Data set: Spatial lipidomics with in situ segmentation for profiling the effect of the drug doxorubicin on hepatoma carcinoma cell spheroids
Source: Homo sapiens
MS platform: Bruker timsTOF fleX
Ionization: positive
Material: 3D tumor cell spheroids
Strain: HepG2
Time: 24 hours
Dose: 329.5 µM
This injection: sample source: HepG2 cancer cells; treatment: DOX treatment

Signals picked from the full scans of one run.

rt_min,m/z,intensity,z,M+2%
11.42,184.070,4.8e4,1,1
11.42,365.101,9.9e4,1,3
11.46,184.070,2.7e4,1,1
11.47,365.101,1.7e5,1,3
11.49,273.036,3.7e4,1,3
11.50,365.101,1.8e5,1,-
11.56,184.070,4.1e4,1,1
11.62,365.101,2.2e5,1,4
11.62,496.715,3.2e4,1,-
11.62,273.036,2.9e4,1,2
11.64,273.036,3.3e4,1,2
11.64,184.070,2.8e4,1,-
11.65,365.101,1.6e5,1,3
11.70,496.715,2.9e4,-,-
11.70,382.821,2.8e4,-,-
11.71,184.070,3.5e4,1,-
11.72,365.101,9.4e4,1,4
11.77,365.101,2.2e5,1,3
11.79,184.070,3.0e4,1,-
11.80,365.101,1.7e5,1,3
11.84,184.070,3.5e4,1,-
11.91,365.101,2.4e5,1,4
11.94,365.101,1.4e5,-,-
11.98,365.101,1.1e5,1,3
12.02,184.070,3.6e4,1,-
12.04,365.101,8.8e4,1,3
12.06,273.035,3.8e4,1,2
12.06,365.101,2.0e5,1,3
12.09,365.101,1.9e5,1,3
12.17,184.070,3.1e4,1,-
12.20,365.101,1.0e5,1,3
12.23,365.101,1.9e5,1,-
12.27,184.070,3.3e4,1,-
12.28,184.070,2.9e4,1,1
12.31,184.070,3.4e4,1,-
12.34,365.101,1.0e5,1,3
12.38,365.101,2.1e5,1,3
12.44,184.070,4.4e4,1,1
12.45,365.101,9.0e4,1,3
12.46,184.070,3.6e4,1,-
12.49,273.036,2.7e4,1,3
12.52,365.101,2.3e5,1,3
12.58,184.070,4.0e4,1,1
12.62,184.070,4.0e4,1,2
12.64,273.036,2.8e4,1,-
12.64,365.101,1.7e5,1,3
12.72,184.070,3.4e4,1,-
12.77,184.070,2.9e4,1,-
12.78,184.070,2.8e4,1,2
12.81,365.101,2.0e5,1,3
12.89,184.070,3.8e4,1,-
12.93,184.070,3.4e4,1,-
12.93,273.036,3.4e4,1,-
12.96,365.101,2.1e5,1,3
13.01,184.070,2.7e4,1,-
13.02,184.070,3.9e4,-,-
13.05,184.070,3.2e4,-,-
13.06,184.070,3.1e4,1,-
13.07,365.101,1.5e5,1,4
13.07,184.070,2.7e4,-,-
13.08,273.036,3.4e4,1,-
13.10,365.101,1.8e5,1,4
13.11,184.070,2.8e4,1,-
13.13,184.070,3.5e4,1,1
13.16,184.070,3.5e4,1,2
13.20,184.070,3.0e4,1,2
13.21,365.101,1.6e5,1,3
13.21,273.036,3.0e4,1,-
13.24,365.101,2.0e5,1,3
13.26,184.070,3.4e4,1,-
13.27,184.070,3.7e4,1,-
13.31,184.070,3.9e4,1,-
13.35,184.070,3.3e4,1,-
13.35,365.101,1.3e5,1,3
13.38,365.101,1.6e5,1,3
13.41,184.070,3.1e4,1,1
13.44,365.101,1.0e5,1,-
13.45,184.070,3.6e4,1,1
13.49,273.036,3.0e4,1,-
13.50,273.036,2.7e4,1,-
13.54,365.101,1.5e5,1,3
13.59,184.070,3.3e4,1,-
13.63,184.070,3.7e4,1,-
13.63,273.036,3.2e4,1,3
13.63,365.101,1.1e5,1,-
13.64,273.036,4.2e4,1,-
13.70,184.070,4.6e4,1,1
13.71,365.101,1.2e5,1,3
13.77,184.070,3.9e4,1,1
13.77,273.036,2.8e4,1,3
13.78,273.036,2.9e4,1,3
13.80,365.101,1.4e5,1,3
13.86,184.070,3.3e4,1,-
13.86,365.101,1.1e5,1,-
13.89,184.070,3.9e4,1,-
13.91,184.070,3.5e4,1,-
13.92,273.036,3.6e4,1,3
13.94,365.101,1.6e5,1,3
13.99,184.070,3.4e4,1,-
14.04,184.070,3.7e4,1,-
14.05,184.070,2.9e4,1,2
14.06,273.036,3.2e4,1,3
14.08,365.101,1.8e5,1,3
14.11,184.070,2.7e4,1,2
14.13,184.070,3.3e4,1,1
14.13,365.101,1.1e5,1,3
14.15,365.101,1.1e5,1,4
14.18,184.070,2.8e4,1,-
14.21,365.101,1.6e5,1,3
14.26,365.101,1.2e5,1,3
14.26,184.070,4.7e4,1,1
14.30,184.070,3.4e4,1,-
14.31,273.036,2.7e4,1,-
14.33,273.036,3.0e4,1,2
14.34,365.101,1.4e5,1,-
14.40,184.070,4.4e4,1,1
14.41,184.070,2.8e4,1,-
14.48,365.101,1.8e5,1,3
14.53,184.070,3.0e4,1,-
14.58,184.070,3.4e4,1,-
14.59,273.036,3.3e4,1,-
14.62,365.101,2.0e5,1,-
14.66,365.101,1.0e5,-,-
14.68,184.070,3.1e4,-,-
14.72,365.101,1.8e5,1,3
14.72,273.036,3.1e4,1,3
14.72,184.070,3.1e4,1,-
14.74,365.101,2.2e5,1,3
14.84,184.070,2.7e4,1,-
14.85,273.036,3.1e4,1,-
14.87,365.101,2.1e5,1,4
14.90,184.070,4.1e4,1,1
14.90,273.036,2.8e4,1,-
14.94,184.070,3.1e4,1,-
15.00,365.101,2.1e5,1,3
15.03,184.070,3.7e4,1,-
15.03,273.036,2.7e4,1,4
15.06,184.070,4.1e4,1,-
15.13,365.101,2.1e5,1,3
15.16,184.070,3.3e4,1,2
15.20,184.070,3.5e4,1,-
15.23,365.101,1.5e5,1,4
15.25,365.101,2.2e5,1,3
15.28,184.070,2.7e4,1,1
15.36,365.101,1.9e5,1,3
15.43,184.070,3.4e4,1,-
15.50,365.101,2.4e5,1,-
15.55,184.070,3.6e4,1,1
15.59,365.101,1.2e5,1,3
15.62,365.101,2.2e5,1,3
15.67,184.070,2.8e4,-,-
15.70,184.070,3.0e4,-,-
15.74,365.101,2.3e5,1,3
15.86,365.101,2.1e5,1,3
16.00,365.101,1.8e5,1,3
16.05,184.070,3.4e4,1,-
16.12,365.101,1.4e5,1,4
16.17,184.070,3.2e4,1,-
16.23,365.101,1.7e5,1,3
16.33,273.036,3.0e4,1,3
16.34,365.101,1.4e5,1,3
16.38,184.070,3.2e4,1,-
16.44,365.101,1.7e5,1,4
16.48,273.036,3.8e4,1,-
16.50,365.101,1.2e5,1,-
16.52,365.101,1.6e5,-,-
16.61,365.101,1.3e5,1,3
16.63,365.101,2.1e5,1,3
16.65,365.101,1.6e5,1,3
16.75,365.101,1.8e5,1,4
16.84,365.101,2.0e5,1,3
16.90,184.070,3.0e4,1,-
16.94,365.101,2.7e5,1,3
17.03,365.101,2.5e5,1,3
17.09,365.101,9.0e4,1,3
17.12,365.101,2.4e5,1,4
17.20,365.101,2.7e5,1,3
17.23,184.070,2.6e4,1,1
17.28,365.101,2.7e5,1,3
